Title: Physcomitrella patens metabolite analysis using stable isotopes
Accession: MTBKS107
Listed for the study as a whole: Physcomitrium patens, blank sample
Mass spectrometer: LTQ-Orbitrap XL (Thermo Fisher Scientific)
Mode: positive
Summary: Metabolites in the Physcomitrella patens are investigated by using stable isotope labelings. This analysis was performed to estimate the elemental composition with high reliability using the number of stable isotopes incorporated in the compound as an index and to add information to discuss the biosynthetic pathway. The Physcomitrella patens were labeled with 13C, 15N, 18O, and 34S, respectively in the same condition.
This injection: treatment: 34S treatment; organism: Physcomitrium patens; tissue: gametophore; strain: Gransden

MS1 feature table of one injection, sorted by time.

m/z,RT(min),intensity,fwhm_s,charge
373.113,19.72,1.6e5,10,1
773.250,19.72,1.3e5,9,-
375.203,19.72,1.2e5,9,-
355.102,19.72,1.2e5,14,-
375.129,19.74,2.6e5,12,1
410.166,19.74,2.3e5,12,1
652.235,19.74,1.3e5,11,-
362.207,19.77,6.2e5,14,1
432.280,19.77,1.9e5,9,-
639.266,19.77,1.8e5,16,1
788.281,19.77,1.3e5,14,1
394.180,19.80,5.5e5,16,1
864.267,19.80,1.9e5,14,1
439.673,19.80,1.7e5,13,2
440.671,19.80,1.6e5,11,2
377.641,19.83,1.7e5,9,2
378.640,19.83,1.5e5,11,2
993.309,19.83,1.4e5,9,-
609.256,19.87,3.6e5,9,1
1078.289,19.87,3.3e5,9,1
1061.262,19.87,3.2e5,9,1
377.087,19.87,3.1e5,11,1
606.167,19.87,2.3e5,11,1
495.114,19.87,2.3e5,11,1
569.090,19.87,1.9e5,11,-
779.188,19.87,1.6e5,9,1
585.054,19.87,1.5e5,14,1
507.692,19.87,1.4e5,7,-
356.654,19.87,1.3e5,11,-
643.713,19.90,7.3e5,7,2
395.191,19.90,6.8e5,7,1
557.244,19.90,6.7e5,7,1
574.271,19.90,4.3e5,7,1
377.181,19.90,3.4e5,7,-
443.672,19.90,2.7e5,12,-
536.270,19.90,1.8e5,11,-
195.088,19.90,1.8e5,77,-
408.223,19.90,1.7e5,9,-
501.233,19.90,1.7e5,11,1
908.776,19.90,1.3e5,5,1
198.376,19.90,1.3e5,12,-
770.270,19.90,1.3e5,29,1
912.289,19.90,1.2e5,9,-
273.200,19.92,7.3e5,10,-
273.232,19.92,6.8e5,10,1
377.144,19.92,3.3e5,26,-
560.247,19.92,2.8e5,21,1
273.156,19.92,2.2e5,10,-
273.277,19.92,2.0e5,7,-
273.169,19.92,2.0e5,10,-
749.314,19.92,1.8e5,14,1
273.181,19.92,1.6e5,12,2
245.186,19.92,1.6e5,7,-
822.246,19.92,1.5e5,16,-
273.257,19.92,1.5e5,10,-
273.294,19.92,1.5e5,7,-
581.404,19.92,1.4e5,8,-
188.633,19.92,1.3e5,17,-
817.637,19.95,4.8e5,5,-
274.227,19.95,3.1e5,8,-
188.636,19.95,1.4e5,14,-
621.256,19.95,1.3e5,22,-
198.377,19.95,1.3e5,13,-
188.628,19.95,1.2e5,12,-
273.227,19.98,6.8e5,12,1
273.190,19.98,4.8e5,10,1
273.202,19.98,4.8e5,7,-
273.240,19.98,4.3e5,10,2
273.196,19.98,3.8e5,10,1
273.237,19.98,3.6e5,12,2
273.248,19.98,3.6e5,8,-
273.234,19.98,3.3e5,12,-
273.250,19.98,1.9e5,8,-
188.622,19.98,1.4e5,17,-
273.270,19.98,1.3e5,10,-
273.264,19.98,1.3e5,12,-
188.630,19.98,1.3e5,21,-
448.145,19.98,1.3e5,10,-
273.148,19.98,1.2e5,12,-
273.205,20.01,5.9e5,12,1
273.193,20.01,4.1e5,12,1
273.187,20.01,2.3e5,12,1
413.108,20.01,1.8e5,14,-
273.164,20.01,1.5e5,8,-
299.076,20.03,5.9e5,13,1
484.178,20.03,3.3e5,12,2
337.212,20.03,3.1e5,10,1
413.755,20.03,2.0e5,5,-
430.134,20.03,1.4e5,12,-
163.039,20.06,3.8e5,12,-
483.180,20.06,1.7e5,12,2
408.177,20.09,3.6e5,8,-
294.097,20.09,2.1e5,10,-
763.330,20.12,3.2e5,12,1
412.181,20.12,2.2e5,26,1
395.155,20.12,1.3e5,29,-
694.291,20.12,1.3e5,18,-
392.182,20.15,9.1e5,8,1
381.176,20.15,7.2e5,12,1
231.050,20.15,2.1e5,20,-
712.301,20.15,1.9e5,13,1
398.202,20.17,4.4e5,10,1
232.118,20.17,2.4e5,10,-
345.154,20.17,1.5e5,8,-
434.166,20.20,1.7e5,12,-
147.044,20.23,6.0e5,17,1
309.108,20.23,5.5e5,10,1
283.081,20.23,5.5e5,17,1
346.132,20.23,2.5e5,17,1
722.303,20.23,2.3e5,12,1
161.117,20.26,7.4e5,7,1
249.061,20.26,4.0e5,10,1
340.160,20.26,3.5e5,10,1
595.277,20.26,1.3e5,8,1
669.277,20.28,8.0e5,10,-
704.287,20.28,3.3e5,7,1
323.170,20.28,2.4e5,10,1
664.235,20.28,2.1e5,7,1
391.160,20.28,2.1e5,13,1
645.333,20.28,1.3e5,8,1
340.197,20.31,5.0e5,10,1
143.107,20.31,4.5e5,10,1
704.324,20.31,3.9e5,8,1
382.169,20.31,3.6e5,16,-
382.149,20.31,3.1e5,12,-
382.173,20.31,2.4e5,10,-
781.278,20.31,2.2e5,8,1
476.307,20.31,1.7e5,8,1
824.272,20.31,1.5e5,7,-
236.085,20.31,1.4e5,8,-
125.096,20.31,1.2e5,8,-
443.171,20.34,3.2e5,20,2
392.197,20.34,2.7e5,7,3
391.532,20.34,2.5e5,7,3
443.119,20.34,2.2e5,10,1
491.213,20.37,6.4e5,9,1
667.261,20.37,4.5e5,28,1
225.149,20.37,3.2e5,16,1
425.108,20.37,2.6e5,9,1
158.118,20.37,1.9e5,18,-
444.168,20.37,1.9e5,20,-
169.076,20.37,1.7e5,11,-
152.071,20.37,1.7e5,11,-
401.108,20.37,1.6e5,10,-
683.256,20.37,1.5e5,17,1
460.145,20.37,1.5e5,10,-
625.251,20.37,1.3e5,12,1
450.187,20.40,7.8e5,11,1
615.230,20.40,1.9e5,9,1
508.239,20.40,1.8e5,17,1
290.160,20.43,8.9e5,8,1
147.138,20.43,8.7e5,6,1
262.129,20.46,2.1e5,10,-
275.160,20.46,1.4e5,10,-
596.328,20.46,1.3e5,33,1
326.217,20.49,4.3e5,10,1
473.202,20.49,4.1e5,13,1
390.140,20.49,4.0e5,11,1
129.127,20.49,3.9e5,11,-
617.374,20.49,2.8e5,8,1
111.117,20.49,1.6e5,10,-
885.334,20.53,2.1e5,28,1
365.126,20.53,2.0e5,9,-
482.223,20.53,1.9e5,10,1
166.086,20.53,1.9e5,67,-
577.297,20.53,1.4e5,13,-
637.251,20.56,2.5e5,47,1
419.175,20.56,1.4e5,9,1
406.161,20.59,2.4e5,11,1
736.319,20.59,2.0e5,13,1
191.070,20.59,1.9e5,11,-
560.247,20.59,1.8e5,17,1
473.192,20.59,1.7e5,9,1
476.250,20.59,1.6e5,13,1
844.307,20.59,1.3e5,11,1
429.187,20.62,1.8e5,9,1
613.214,20.62,1.5e5,13,1
348.192,20.62,1.4e5,11,-
346.132,20.65,6.4e5,15,1
749.314,20.65,1.4e5,9,1
764.314,20.68,2.9e5,13,1
429.176,20.68,1.9e5,11,-
653.282,20.71,4.7e5,18,1
145.122,20.71,2.9e5,9,-
828.276,20.71,2.7e5,33,-
763.330,20.71,2.3e5,9,1
279.170,20.71,1.8e5,10,-
392.182,20.74,4.7e5,11,1
307.175,20.74,4.5e5,9,1
129.127,20.74,1.6e5,9,-
691.309,20.74,1.3e5,8,1
350.207,20.77,8.2e5,11,1
439.196,20.77,6.9e5,9,1
424.181,20.77,3.2e5,11,1
389.144,20.77,3.2e5,11,1
191.143,20.77,3.2e5,9,-
288.230,20.77,2.3e5,7,-
421.186,20.77,2.0e5,9,-
492.244,20.80,8.9e5,9,1
287.223,20.80,4.4e5,9,-
766.330,20.80,2.4e5,9,1
639.266,20.80,2.2e5,10,1
474.234,20.80,1.8e5,9,1
520.333,20.80,1.7e5,9,-
462.187,20.80,1.5e5,9,-
274.238,20.80,1.4e5,7,-
814.371,20.80,1.4e5,9,-
411.092,20.83,4.6e5,12,1
288.231,20.83,4.4e5,7,-
573.459,20.83,3.6e5,9,-
353.181,20.83,1.6e5,9,-
724.321,20.86,1.6e5,7,-
287.212,20.86,1.5e5,11,-
722.303,20.86,1.3e5,16,1
287.257,20.86,1.3e5,10,-
357.154,20.89,8.6e5,11,1
715.302,20.89,5.3e5,7,1
662.287,20.89,5.3e5,9,1
785.344,20.89,4.8e5,9,1
571.187,20.89,3.6e5,11,1
287.113,20.89,3.3e5,11,1
339.144,20.89,3.3e5,21,1
127.039,20.89,3.3e5,14,-
553.176,20.89,2.8e5,7,-
732.329,20.89,2.3e5,9,1
822.303,20.89,1.6e5,9,-
627.250,20.89,1.6e5,7,-
802.371,20.89,1.5e5,9,1
497.240,20.89,1.3e5,7,-
321.133,20.89,1.3e5,16,-
361.090,20.89,1.2e5,11,-
621.256,20.92,7.3e5,11,1
615.230,20.92,3.9e5,9,1
830.271,20.92,2.2e5,34,-
289.176,20.92,1.6e5,9,-
468.208,20.92,1.6e5,12,-
398.166,20.92,1.5e5,11,-
285.217,20.92,1.4e5,9,-
552.229,20.92,1.3e5,14,1
571.260,20.95,1.3e5,11,-
262.129,20.98,6.0e5,9,-
307.175,20.98,5.7e5,9,1
145.122,20.98,3.0e5,9,-
390.202,20.98,1.9e5,9,-
332.197,20.98,1.9e5,9,-
206.066,20.98,1.8e5,9,-
352.233,20.98,1.5e5,7,-
726.281,20.98,1.3e5,14,1
407.155,20.98,1.3e5,22,-
664.298,21.04,3.4e5,7,1
466.182,21.07,9.0e5,8,1
702.224,21.07,2.7e5,8,1
623.235,21.07,2.6e5,8,1
497.114,21.07,2.4e5,8,1
425.666,21.07,2.0e5,8,2
475.175,21.07,1.8e5,12,1
145.050,21.07,1.7e5,21,-
735.271,21.07,1.3e5,10,1
147.102,21.10,3.6e5,8,-
309.154,21.10,1.9e5,8,-
326.181,21.10,1.8e5,8,-
424.668,21.10,1.7e5,10,2
351.107,21.12,4.6e5,9,1
524.234,21.12,4.2e5,10,1
386.647,21.12,3.5e5,16,2
643.245,21.12,3.2e5,10,1
772.286,21.12,1.4e5,12,1
338.171,21.12,1.3e5,9,-
392.225,21.12,1.3e5,10,-
393.141,21.15,8.8e5,9,1
460.145,21.15,4.0e5,9,1
404.155,21.15,3.8e5,9,1
425.108,21.15,2.7e5,12,1
387.645,21.15,2.5e5,14,2
660.271,21.15,2.4e5,10,1
144.048,21.15,2.1e5,25,-
171.149,21.15,1.4e5,78,-
395.165,21.15,1.2e5,9,1
279.170,21.18,1.7e5,11,-
431.666,21.18,1.6e5,9,2
430.668,21.18,1.5e5,9,-
534.172,21.18,1.3e5,9,1
409.164,21.21,3.4e5,9,1
445.171,21.21,3.3e5,11,1
463.181,21.21,2.5e5,11,1
480.208,21.21,2.4e5,9,1
427.160,21.21,1.8e5,7,-
605.261,21.21,1.6e5,9,-
736.319,21.21,1.3e5,9,1
667.261,21.24,5.3e5,28,1
609.256,21.24,4.5e5,9,1
484.178,21.24,2.9e5,8,2
412.218,21.24,2.5e5,8,-
483.180,21.24,1.7e5,9,2
797.324,21.24,1.6e5,14,1
564.359,21.24,1.5e5,8,-
536.343,21.24,1.3e5,9,-
293.087,21.27,9.0e5,9,1
275.076,21.27,5.5e5,9,-
490.228,21.27,3.1e5,9,1
189.127,21.27,2.3e5,9,-
528.198,21.31,3.1e5,16,1
288.226,21.34,7.2e5,12,-
287.271,21.34,5.7e5,12,2
287.289,21.34,4.7e5,16,2
578.464,21.34,3.8e5,9,-
578.553,21.34,2.6e5,10,-
578.408,21.34,2.1e5,13,-
636.455,21.34,1.7e5,11,-
578.528,21.34,1.5e5,17,-
188.630,21.36,4.0e5,11,-
198.382,21.36,3.9e5,16,-
188.636,21.36,3.9e5,11,-
188.623,21.36,3.5e5,11,-
188.626,21.36,3.3e5,12,-
188.643,21.36,3.3e5,12,-
188.614,21.36,2.7e5,12,-
188.611,21.36,2.5e5,12,-
132.102,21.36,2.4e5,12,-
188.647,21.36,2.4e5,12,-
188.607,21.36,2.2e5,12,-
578.329,21.36,2.1e5,11,-
188.651,21.36,2.1e5,12,-
188.603,21.36,1.9e5,12,-
198.377,21.36,1.8e5,11,-
472.678,21.36,1.8e5,5,-
680.659,21.36,1.7e5,13,-
578.504,21.36,1.6e5,11,-
286.726,21.36,1.4e5,14,-
188.594,21.36,1.4e5,12,-
188.659,21.36,1.4e5,11,-
457.205,21.36,1.4e5,14,-
188.662,21.36,1.2e5,11,-
287.799,21.39,4.5e5,11,-
290.240,21.39,3.9e5,12,-
188.639,21.39,3.6e5,14,-
288.220,21.39,3.6e5,9,-
288.250,21.39,3.2e5,16,-
188.634,21.39,3.1e5,14,-
188.619,21.39,2.9e5,13,-
188.617,21.39,2.9e5,14,-
286.668,21.39,2.6e5,12,3
578.250,21.39,2.3e5,5,3
288.213,21.39,2.1e5,9,-
578.230,21.39,2.0e5,12,-
286.106,21.39,1.9e5,11,-
130.086,21.39,1.7e5,11,-
288.366,21.39,1.7e5,12,-
188.653,21.39,1.7e5,16,-
578.353,21.39,1.7e5,11,-
287.000,21.39,1.7e5,8,-
188.599,21.39,1.5e5,16,-
147.138,21.39,1.4e5,11,-
287.515,21.39,1.4e5,12,-
578.375,21.39,1.3e5,13,-
188.597,21.39,1.3e5,11,-
391.160,21.41,9.1e5,11,1
287.286,21.41,8.9e5,8,-
409.170,21.41,4.6e5,11,-
373.149,21.41,2.5e5,9,-
309.191,21.41,2.3e5,8,-
578.289,21.41,2.2e5,11,-
578.280,21.41,2.0e5,8,-
188.655,21.41,1.8e5,16,-
578.154,21.41,1.7e5,9,-
286.964,21.41,1.4e5,11,-
287.585,21.41,1.4e5,12,-
578.386,21.41,1.4e5,17,-
506.260,21.41,1.3e5,11,-
287.608,21.41,1.3e5,9,3
287.870,21.41,1.2e5,11,-
287.267,21.44,6.6e5,12,2
287.298,21.44,5.8e5,12,-
287.165,21.44,5.1e5,9,3
287.193,21.44,5.1e5,11,2
426.197,21.44,4.0e5,9,-
578.431,21.44,1.6e5,12,-
287.741,21.44,1.5e5,12,-
287.007,21.44,1.3e5,14,-
287.563,21.44,1.3e5,11,-
288.243,21.46,9.0e5,12,-
480.280,21.46,1.7e5,23,-
635.271,21.49,4.7e5,9,1
287.354,21.49,1.4e5,8,-
189.127,21.51,8.8e5,5,-
622.259,21.51,4.3e5,8,1
411.140,21.51,2.7e5,9,-
578.256,21.51,1.3e5,8,-
634.287,21.51,1.3e5,8,-
434.192,21.54,1.6e5,11,-
1023.461,21.54,1.4e5,6,-
352.160,21.57,4.9e5,10,1
962.423,21.57,3.3e5,9,1
682.328,21.57,2.6e5,16,1
317.123,21.57,1.6e5,9,-
810.256,21.57,1.4e5,7,-
531.223,21.59,5.8e5,9,1
649.250,21.59,5.4e5,9,1
797.286,21.59,4.1e5,9,1
473.202,21.59,3.8e5,9,1
